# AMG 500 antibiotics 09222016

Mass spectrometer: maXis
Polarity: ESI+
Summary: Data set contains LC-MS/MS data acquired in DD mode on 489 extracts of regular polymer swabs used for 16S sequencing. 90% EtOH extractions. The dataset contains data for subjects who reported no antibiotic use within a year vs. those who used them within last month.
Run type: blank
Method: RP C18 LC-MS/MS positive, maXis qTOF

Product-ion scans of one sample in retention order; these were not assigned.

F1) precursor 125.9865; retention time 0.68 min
picco 84.9606: 999
picco 97.0068: 136
picco 102.9706: 54
picco 103.0014: 116
picco 103.9784: 75

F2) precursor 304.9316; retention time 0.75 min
picco 111.8656: 93
picco 179.1071: 101
picco 226.9489: 87
picco 263.9049: 999
picco 265.9054: 224
picco 269.1486: 90
picco 270.9265: 142
picco 281.9119: 330
picco 290.8922: 93
picco 303.1464: 251

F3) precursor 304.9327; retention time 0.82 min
picco 219.8972: 201
picco 221.2085: 226
picco 227.8808: 230
picco 245.8997: 292
picco 247.0998: 148
picco 263.9050: 999
picco 264.9082: 259
picco 266.9450: 185
picco 280.8774: 156
picco 281.9133: 300

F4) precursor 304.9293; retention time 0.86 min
picco 123.1163: 185
picco 149.0065: 140
picco 239.8827: 238
picco 245.8829: 207
picco 263.9041: 999
picco 275.8920: 200
picco 279.9277: 162
picco 281.9139: 366
picco 286.9200: 136
picco 303.1426: 170

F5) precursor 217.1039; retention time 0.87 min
picco 155.9652: 79
picco 156.9598: 99
picco 192.9473: 153
picco 194.1193: 110
picco 198.9296: 178
picco 217.1058: 999

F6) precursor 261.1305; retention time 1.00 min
picco 105.0421: 145
picco 136.9319: 123
picco 152.9541: 166
picco 196.0073: 61
picco 201.0659: 158
picco 218.9351: 114
picco 234.9510: 210
picco 259.1249: 171
picco 259.1991: 48
picco 261.1267: 999

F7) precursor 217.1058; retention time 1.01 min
picco 99.0510: 114
picco 168.9151: 61
picco 217.1033: 999

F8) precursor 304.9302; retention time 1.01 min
picco 92.9517: 136
picco 246.9156: 97
picco 261.9051: 103
picco 263.9081: 999
picco 264.9143: 148
picco 265.8997: 188
picco 272.1760: 109
picco 281.9136: 166
picco 286.9202: 100
picco 303.1370: 197

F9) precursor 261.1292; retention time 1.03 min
picco 119.9546: 79
picco 125.0330: 130
picco 155.9713: 151
picco 200.1674: 117
picco 204.9444: 45
picco 254.9526: 271
picco 259.1084: 155
picco 261.1310: 999

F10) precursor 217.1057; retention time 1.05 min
picco 74.9302: 63
picco 82.0406: 105
picco 128.9210: 49
picco 139.9565: 114
picco 152.9246: 70
picco 162.0690: 80
picco 174.9701: 61
picco 176.9337: 51
picco 177.9501: 112
picco 217.1042: 999

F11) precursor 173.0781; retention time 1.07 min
picco 84.9595: 429
picco 88.0135: 96
picco 90.9023: 150
picco 102.9708: 160
picco 132.9558: 208
picco 133.9749: 118
picco 142.9908: 166
picco 150.0154: 442
picco 155.9734: 112
picco 173.0808: 999

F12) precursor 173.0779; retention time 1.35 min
picco 99.0034: 101
picco 132.0048: 177
picco 133.9799: 127
picco 144.9829: 159
picco 148.9781: 90
picco 149.9403: 94
picco 150.0138: 800
picco 153.9613: 152
picco 170.9651: 90
picco 173.0766: 999

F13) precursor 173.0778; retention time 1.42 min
picco 84.9586: 207
picco 97.0027: 149
picco 125.9854: 122
picco 131.1639: 122
picco 143.9878: 139
picco 144.9886: 122
picco 148.9804: 135
picco 150.0130: 379
picco 155.9716: 224
picco 173.0794: 999

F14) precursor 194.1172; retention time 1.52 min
picco 99.9428: 94
picco 135.0468: 201
picco 164.9491: 111
picco 176.9695: 118
picco 194.1203: 999

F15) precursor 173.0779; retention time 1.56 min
picco 102.9694: 136
picco 119.9499: 96
picco 122.0207: 119
picco 125.9650: 110
picco 147.9480: 116
picco 148.9774: 139
picco 150.0116: 327
picco 153.9842: 101
picco 167.9690: 145
picco 173.0765: 999

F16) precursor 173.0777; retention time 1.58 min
picco 89.0629: 169
picco 102.9673: 112
picco 122.0179: 428
picco 132.0050: 156
picco 144.9973: 182
picco 148.0311: 221
picco 149.9367: 143
picco 150.0143: 675
picco 167.9537: 173
picco 173.0774: 999

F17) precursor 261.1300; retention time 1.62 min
picco 88.0379: 128
picco 133.9915: 142
picco 136.9500: 99
picco 160.9118: 135
picco 167.9517: 128
picco 212.9182: 159
picco 213.9025: 110
picco 213.9563: 96
picco 216.9212: 166
picco 261.1324: 999

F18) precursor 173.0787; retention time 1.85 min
picco 84.9592: 463
picco 104.0071: 116
picco 124.9741: 113
picco 130.9378: 144
picco 132.0033: 86
picco 148.9785: 205
picco 150.0177: 435
picco 154.9680: 169
picco 162.1022: 95
picco 173.0786: 999

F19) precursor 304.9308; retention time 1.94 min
picco 127.8692: 125
picco 192.9666: 118
picco 211.9003: 133
picco 213.0832: 125
picco 263.9051: 999
picco 266.9552: 129
picco 269.9351: 212
picco 280.8702: 125
picco 281.9106: 290
picco 286.9318: 129

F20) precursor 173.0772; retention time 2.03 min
picco 99.0053: 101
picco 102.9713: 173
picco 109.9692: 97
picco 126.9676: 45
picco 150.0140: 451
picco 151.0234: 146
picco 166.9845: 83
picco 167.9543: 83
picco 173.0784: 999

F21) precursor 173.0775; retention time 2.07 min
picco 80.9910: 120
picco 84.9595: 178
picco 88.0150: 230
picco 118.9422: 163
picco 122.0174: 230
picco 126.9713: 192
picco 132.0002: 365
picco 149.9425: 240
picco 167.9515: 168
picco 173.0778: 999

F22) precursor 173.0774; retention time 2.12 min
picco 76.9269: 80
picco 80.9943: 115
picco 84.9583: 254
picco 84.9716: 132
picco 131.9271: 122
picco 132.0033: 111
picco 149.9399: 122
picco 150.0122: 160
picco 168.0211: 101
picco 173.0794: 999

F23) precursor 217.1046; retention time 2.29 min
picco 105.0437: 106
picco 125.0622: 97
picco 145.9741: 75
picco 163.9739: 118
picco 172.9467: 145
picco 186.9335: 66
picco 194.9400: 63
picco 194.9834: 81
picco 212.9513: 187
picco 217.1016: 999

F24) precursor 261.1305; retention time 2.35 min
picco 196.0018: 123
picco 202.1118: 115
picco 230.8580: 145
picco 236.9248: 115
picco 240.9318: 153
picco 254.9624: 136
picco 261.1340: 999

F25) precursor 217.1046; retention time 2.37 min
picco 119.0201: 163
picco 132.9593: 77
picco 145.1023: 330
picco 157.0231: 117
picco 163.9758: 100
picco 164.9069: 67
picco 175.0374: 80
picco 184.0451: 146
picco 195.0161: 160
picco 217.1039: 999

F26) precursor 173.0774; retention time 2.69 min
picco 119.9511: 217
picco 131.9314: 138
picco 132.0029: 280
picco 148.9720: 205
picco 149.9379: 197
picco 149.9722: 134
picco 149.9932: 158
picco 150.0143: 411
picco 151.0313: 134
picco 173.0793: 999

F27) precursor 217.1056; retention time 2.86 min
picco 133.9956: 919
picco 167.0432: 999
picco 171.9195: 919
picco 173.1053: 360
picco 184.9589: 779
picco 193.9599: 899
picco 210.9207: 559
picco 212.9415: 899
picco 213.1323: 519
picco 214.2504: 559

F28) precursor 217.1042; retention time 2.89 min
picco 90.9773: 72
picco 102.9494: 77
picco 125.0917: 34
picco 171.9494: 99
picco 192.9890: 66
picco 195.2161: 93
picco 202.9574: 84
picco 204.9548: 104
picco 217.1045: 999

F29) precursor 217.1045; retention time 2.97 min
picco 133.9321: 186
picco 146.1012: 107
picco 151.9416: 73
picco 151.9796: 71
picco 152.9438: 75
picco 169.9845: 58
picco 193.1772: 84
picco 217.1036: 999

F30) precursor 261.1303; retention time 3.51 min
picco 185.0902: 97
picco 236.9415: 157
picco 259.1217: 90
picco 261.1312: 999

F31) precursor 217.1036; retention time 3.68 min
picco 76.9293: 116
picco 174.8978: 92
picco 187.9983: 112
picco 212.9357: 126
picco 213.9148: 116
picco 217.1008: 999

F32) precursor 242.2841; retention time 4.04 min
picco 84.0846: 624
picco 85.1025: 899
picco 191.8779: 949
picco 206.9243: 450
picco 212.9520: 999
picco 236.9213: 574

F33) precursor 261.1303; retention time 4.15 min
picco 229.1761: 117
picco 236.8840: 86
picco 236.9333: 100
picco 254.9617: 46
picco 261.1279: 999

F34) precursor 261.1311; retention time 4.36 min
picco 115.9603: 74
picco 124.0826: 100
picco 212.1625: 103
picco 228.8956: 92
picco 259.1113: 74
picco 261.1307: 999

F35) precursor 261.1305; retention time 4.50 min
picco 116.9700: 56
picco 137.9680: 126
picco 238.1109: 129
picco 238.9114: 129
picco 254.9406: 97
picco 259.2743: 67
picco 261.1280: 999

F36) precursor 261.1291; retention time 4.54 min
picco 89.0624: 117
picco 193.1181: 144
picco 205.0990: 100
picco 261.1294: 999

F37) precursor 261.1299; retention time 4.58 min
picco 119.9612: 66
picco 178.0288: 53
picco 201.1276: 96
picco 210.9173: 85
picco 236.8665: 82
picco 236.8925: 82
picco 243.9241: 135
picco 261.1315: 999

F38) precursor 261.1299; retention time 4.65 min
picco 216.1129: 130
picco 219.0575: 141
picco 226.0693: 111
picco 234.9332: 126
picco 236.9503: 107
picco 261.1277: 999

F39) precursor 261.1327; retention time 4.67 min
picco 85.1009: 107
picco 144.0696: 103
picco 174.1000: 93
picco 194.0089: 100
picco 218.9277: 117
picco 236.8822: 148
picco 259.1208: 103
picco 261.1317: 999

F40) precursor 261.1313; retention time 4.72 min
picco 132.9860: 88
picco 147.0904: 51
picco 151.1465: 92
picco 198.8713: 68
picco 203.8779: 84
picco 238.9172: 88
picco 254.8997: 90
picco 254.9542: 134
picco 261.1285: 999

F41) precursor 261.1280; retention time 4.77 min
picco 199.1186: 148
picco 249.9043: 86
picco 254.9524: 96
picco 261.1299: 999

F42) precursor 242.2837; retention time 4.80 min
picco 85.0991: 121
picco 104.9926: 74
picco 113.0476: 126
picco 141.9851: 137
picco 229.9992: 118
picco 242.2813: 999

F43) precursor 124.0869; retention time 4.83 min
picco 123.0916: 144
picco 124.0861: 999

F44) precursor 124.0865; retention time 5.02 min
picco 122.9642: 117
picco 123.0522: 124
picco 124.0857: 999

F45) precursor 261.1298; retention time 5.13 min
picco 124.0856: 131
picco 209.9348: 52
picco 236.8336: 147
picco 254.9002: 99
picco 261.1294: 999

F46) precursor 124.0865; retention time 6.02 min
picco 83.0617: 100
picco 124.0870: 999

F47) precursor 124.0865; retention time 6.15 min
picco 82.0720: 112
picco 83.0585: 62
picco 124.0853: 999

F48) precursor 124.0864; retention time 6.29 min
picco 123.0915: 204
picco 124.0864: 999

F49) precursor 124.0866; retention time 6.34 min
picco 123.0830: 143
picco 124.0859: 999

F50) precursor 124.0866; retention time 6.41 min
picco 107.0622: 142
picco 124.0859: 999

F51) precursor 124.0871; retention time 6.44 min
picco 107.0589: 115
picco 124.0852: 999

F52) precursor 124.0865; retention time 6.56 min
picco 83.0608: 141
picco 124.0869: 999

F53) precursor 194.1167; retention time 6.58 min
picco 135.0431: 118
picco 179.5746: 42
picco 194.1173: 999

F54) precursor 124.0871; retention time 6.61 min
picco 107.0499: 108
picco 120.9614: 86
picco 124.0862: 999

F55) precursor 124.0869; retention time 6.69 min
picco 83.0604: 82
picco 124.0876: 999

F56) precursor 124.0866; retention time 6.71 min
picco 123.0789: 80
picco 123.0977: 122
picco 124.0864: 999

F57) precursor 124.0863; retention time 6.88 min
picco 83.0625: 193
picco 124.0870: 999

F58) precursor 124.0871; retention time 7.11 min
picco 107.0601: 57
picco 124.0872: 999

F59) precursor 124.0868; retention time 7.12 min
picco 83.0556: 49
picco 124.0863: 999

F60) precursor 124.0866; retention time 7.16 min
picco 83.0592: 49
picco 124.0868: 999

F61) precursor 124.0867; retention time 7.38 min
picco 83.0636: 71
picco 124.0862: 999

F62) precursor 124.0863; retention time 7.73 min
picco 83.0592: 53
picco 124.0864: 999

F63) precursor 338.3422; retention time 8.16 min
picco 81.0707: 537
picco 83.0868: 777
picco 100.0750: 925
picco 111.0766: 592
picco 115.0978: 999
picco 125.0965: 666
picco 163.1405: 685
picco 277.1417: 703
picco 303.2964: 611
picco 321.3224: 888

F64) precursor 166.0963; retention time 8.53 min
picco 83.0590: 108
picco 84.0625: 143
picco 124.0892: 486
picco 125.0717: 143
picco 138.0451: 127
picco 144.1351: 42
picco 166.1001: 999

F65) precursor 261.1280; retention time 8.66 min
picco 174.1929: 147
picco 176.0805: 54
picco 202.0799: 96
picco 229.1268: 123
picco 259.1154: 135
picco 261.1315: 999

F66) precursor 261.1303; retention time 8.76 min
picco 172.0977: 96
picco 190.0832: 64
picco 203.0799: 57
picco 220.0907: 57
picco 243.1569: 54
picco 261.1309: 999

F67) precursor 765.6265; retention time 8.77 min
picco 101.0723: 13
picco 233.1764: 12
picco 271.1848: 10
picco 283.2642: 14
picco 284.2697: 17
picco 509.3874: 12
picco 665.0836: 11
picco 763.6168: 10
picco 763.7204: 13
picco 765.6240: 999

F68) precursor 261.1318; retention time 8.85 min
picco 114.0662: 135
picco 198.9987: 146
picco 203.0898: 183
picco 217.0818: 120
picco 261.1284: 999

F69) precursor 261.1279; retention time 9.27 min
picco 90.9778: 122
picco 165.9248: 68
picco 168.1040: 48
picco 202.0921: 126
picco 220.1203: 90
picco 231.1700: 110
picco 259.1076: 87
picco 261.1309: 999

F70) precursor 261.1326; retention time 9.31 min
picco 191.1332: 697
picco 198.1850: 697
picco 259.1123: 999

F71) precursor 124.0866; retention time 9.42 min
picco 83.0548: 30
picco 124.0870: 999

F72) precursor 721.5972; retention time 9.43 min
picco 117.0881: 8
picco 285.2856: 9
picco 415.9765: 7
picco 435.8681: 7
picco 603.3646: 9
picco 636.9214: 7
picco 719.4244: 14
picco 719.5168: 28
picco 719.6616: 12
picco 721.5939: 999

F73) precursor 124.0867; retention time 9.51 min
picco 122.0847: 53
picco 124.0865: 999

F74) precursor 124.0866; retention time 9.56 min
picco 107.0597: 191
picco 124.0863: 999

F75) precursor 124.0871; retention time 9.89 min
picco 83.0636: 114
picco 124.0858: 999

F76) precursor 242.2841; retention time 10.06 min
picco 86.0600: 78
picco 129.9993: 76
picco 214.0847: 47
picco 242.2863: 999

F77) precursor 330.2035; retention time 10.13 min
picco 83.0608: 102
picco 124.0871: 534
picco 125.0742: 87
picco 148.0853: 106
picco 165.1129: 369
picco 189.1105: 78
picco 206.1382: 92
picco 207.1251: 999
picco 208.1289: 119
picco 240.8772: 84

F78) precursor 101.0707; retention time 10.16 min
picco 79.0182: 72
picco 85.9430: 67
picco 88.0261: 72
picco 89.0017: 363
picco 97.0009: 96
picco 98.0075: 999
picco 101.0708: 204

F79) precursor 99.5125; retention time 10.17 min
picco 74.9355: 45
picco 87.0067: 68
picco 88.0048: 361
picco 92.9469: 77
picco 96.0097: 51
picco 97.0100: 999
picco 98.0071: 83

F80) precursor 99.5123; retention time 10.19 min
picco 78.9971: 42
picco 87.0028: 169
picco 88.0042: 302
picco 88.0232: 53
picco 89.0023: 60
picco 92.9465: 60
picco 96.0098: 213
picco 97.0093: 999
picco 98.0077: 162

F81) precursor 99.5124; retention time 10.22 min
picco 87.0036: 303
picco 88.0034: 265
picco 90.9486: 150
picco 96.0087: 306
picco 97.0092: 999
picco 98.0072: 80

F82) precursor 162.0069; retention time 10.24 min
picco 78.9317: 121
picco 116.9706: 242
picco 117.9790: 999
picco 126.9666: 111
picco 133.9769: 233
picco 135.9657: 154
picco 140.9571: 154
picco 143.9593: 134
picco 146.9534: 167
picco 162.0031: 134

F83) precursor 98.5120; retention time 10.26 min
picco 77.9993: 153
picco 87.0041: 999
picco 87.0602: 58
picco 88.0203: 59
picco 90.9444: 49
picco 96.0094: 724
picco 97.0109: 155

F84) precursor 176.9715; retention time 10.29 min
picco 97.9664: 201
picco 114.9716: 753
picco 128.9521: 899
picco 141.9582: 184
picco 146.9570: 295
picco 152.9783: 385
picco 153.9563: 448
picco 154.9414: 208
picco 158.9628: 385
picco 176.9740: 999

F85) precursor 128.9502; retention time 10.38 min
picco 104.9508: 93
picco 113.9628: 47
picco 114.9708: 999
picco 114.9996: 114
picco 115.9707: 56
picco 118.9653: 56
picco 124.9689: 65
picco 124.9969: 71
picco 128.9487: 971

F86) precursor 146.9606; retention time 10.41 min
picco 78.9977: 114
picco 114.9716: 107
picco 124.9662: 206
picco 125.9616: 110
picco 127.9760: 117
picco 128.9499: 551
picco 130.0043: 128
picco 130.9653: 114
picco 136.9571: 146
picco 146.9605: 999

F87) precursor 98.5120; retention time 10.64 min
picco 77.9990: 371
picco 84.1027: 43
picco 87.0035: 999
picco 88.9619: 130
picco 95.0124: 111
picco 96.0093: 764
picco 96.9576: 68

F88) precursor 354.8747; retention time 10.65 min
picco 168.9236: 258
picco 260.8846: 254
picco 264.8450: 293
picco 269.8527: 228
picco 275.8698: 370
picco 276.8732: 478
picco 291.8645: 370
picco 313.8483: 439
picco 330.8434: 551
picco 331.8594: 999

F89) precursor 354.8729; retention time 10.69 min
picco 241.8659: 332
picco 269.8630: 227
picco 276.8795: 252
picco 303.8579: 479
picco 329.8700: 248
picco 329.8985: 231
picco 330.8553: 466
picco 331.8559: 999
picco 331.8900: 256
picco 333.8528: 231

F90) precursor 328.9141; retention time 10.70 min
picco 190.8719: 227
picco 226.8907: 717
picco 227.8825: 210
picco 238.8905: 164
picco 254.8891: 173
picco 263.9038: 689
picco 280.8857: 174
picco 281.9145: 474
picco 282.8810: 999
picco 286.9187: 148

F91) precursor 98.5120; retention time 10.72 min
picco 86.0079: 656
picco 87.0049: 999
picco 90.9468: 693
picco 95.8603: 125
picco 95.9229: 225
picco 96.0089: 805

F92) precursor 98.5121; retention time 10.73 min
picco 86.0077: 139
picco 87.0036: 999
picco 89.9323: 111
picco 90.9455: 52
picco 96.0091: 656

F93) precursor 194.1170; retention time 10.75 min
picco 107.0539: 180
picco 133.9102: 98
picco 135.0456: 644
picco 141.9676: 94
picco 147.9594: 86
picco 149.9595: 94
picco 169.9195: 82
picco 179.9486: 137
picco 188.9271: 144
picco 194.1151: 999

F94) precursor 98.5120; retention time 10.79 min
picco 78.0004: 59
picco 85.9071: 53
picco 86.0052: 115
picco 87.0047: 999
picco 87.0604: 46
picco 90.9498: 120
picco 96.0091: 938
picco 97.0114: 62

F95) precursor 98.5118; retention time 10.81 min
picco 78.0015: 105
picco 86.0063: 185
picco 87.0049: 999
picco 88.0047: 83
picco 88.9533: 94
picco 95.0098: 212
picco 96.0096: 939
picco 96.0646: 92

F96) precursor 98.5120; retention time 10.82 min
picco 86.0074: 190
picco 87.0053: 779
picco 88.9503: 77
picco 90.9440: 43
picco 95.0098: 111
picco 96.0101: 999
picco 97.0052: 46

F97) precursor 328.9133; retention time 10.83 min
picco 180.8883: 181
picco 208.8807: 155
picco 226.8937: 334
picco 228.8952: 137
picco 263.9027: 999
picco 264.8663: 262
picco 281.9140: 520
picco 282.8800: 653
picco 283.8899: 185
picco 286.9258: 128

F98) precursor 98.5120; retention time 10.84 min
picco 77.9986: 57
picco 86.0073: 177
picco 86.1085: 57
picco 87.0035: 999
picco 88.0040: 57
picco 90.9473: 155
picco 95.0118: 132
picco 96.0095: 788
picco 96.0478: 54

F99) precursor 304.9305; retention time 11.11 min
picco 177.8658: 207
picco 213.8797: 214
picco 226.8946: 340
picco 245.8927: 306
picco 253.8791: 442
picco 262.9905: 207
picco 263.9040: 999
picco 274.9109: 214
picco 276.8882: 221
picco 281.9170: 408

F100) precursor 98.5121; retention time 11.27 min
picco 87.0049: 999
picco 95.0077: 44
picco 95.8580: 44
picco 96.0089: 864

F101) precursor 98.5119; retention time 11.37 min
picco 87.0045: 226
picco 90.9469: 84
picco 91.9471: 86
picco 95.0114: 68
picco 96.0094: 999

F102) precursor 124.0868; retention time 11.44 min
picco 124.0859: 999
picco 124.1503: 66

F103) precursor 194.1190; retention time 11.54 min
picco 135.0447: 402
picco 150.0966: 50
picco 173.9747: 95
picco 194.1157: 999

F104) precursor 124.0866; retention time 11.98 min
picco 123.0944: 57
picco 123.9630: 47
picco 124.0866: 999
picco 124.2252: 53
picco 124.3259: 105

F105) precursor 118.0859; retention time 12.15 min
picco 87.8441: 167
picco 94.6664: 79
picco 118.0868: 999

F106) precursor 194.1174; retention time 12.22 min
picco 135.0416: 156
picco 135.0863: 100
picco 148.0877: 166
picco 194.1191: 999

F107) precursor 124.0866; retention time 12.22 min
picco 83.0599: 68
picco 124.0864: 999

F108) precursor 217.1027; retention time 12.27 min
picco 80.9458: 121
picco 157.0272: 93
picco 159.0281: 51
picco 217.1015: 999

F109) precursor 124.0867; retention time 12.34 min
picco 83.0592: 112
picco 124.0861: 999

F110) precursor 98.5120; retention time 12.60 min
picco 74.9547: 67
picco 86.0064: 226
picco 87.0040: 999
picco 88.0061: 90
picco 96.0093: 983
picco 96.9751: 96

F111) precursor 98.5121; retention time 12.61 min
picco 86.0080: 244
picco 87.0049: 999
picco 95.0126: 44
picco 95.9517: 70
picco 96.0102: 697
picco 96.1239: 42
picco 97.0092: 375

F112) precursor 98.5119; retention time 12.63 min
picco 86.0076: 175
picco 86.9621: 71
picco 87.0037: 433
picco 91.9861: 77
picco 92.9473: 42
picco 95.0115: 91
picco 96.0102: 999
picco 97.0089: 60

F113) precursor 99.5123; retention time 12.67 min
picco 79.9964: 94
picco 87.0045: 867
picco 88.0040: 249
picco 93.1242: 42
picco 95.9575: 48
picco 96.0090: 999
picco 96.0717: 51
picco 97.0103: 449

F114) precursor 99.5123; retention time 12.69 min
picco 78.9995: 61
picco 87.0035: 512
picco 88.0045: 269
picco 88.0226: 61
picco 89.0039: 57
picco 96.0093: 470
picco 97.0097: 999
picco 98.0079: 200

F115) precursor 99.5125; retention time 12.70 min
picco 87.0041: 595
picco 88.0046: 227
picco 90.9464: 72
picco 92.0199: 41
picco 96.0095: 684
picco 97.0101: 999
picco 97.0501: 63
picco 98.0059: 150

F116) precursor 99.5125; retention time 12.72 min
picco 74.9369: 61
picco 87.0045: 464
picco 88.0057: 139
picco 88.0243: 66
picco 89.0029: 136
picco 90.9478: 132
picco 96.0098: 790
picco 96.9899: 60
picco 97.0101: 999
picco 98.0080: 209
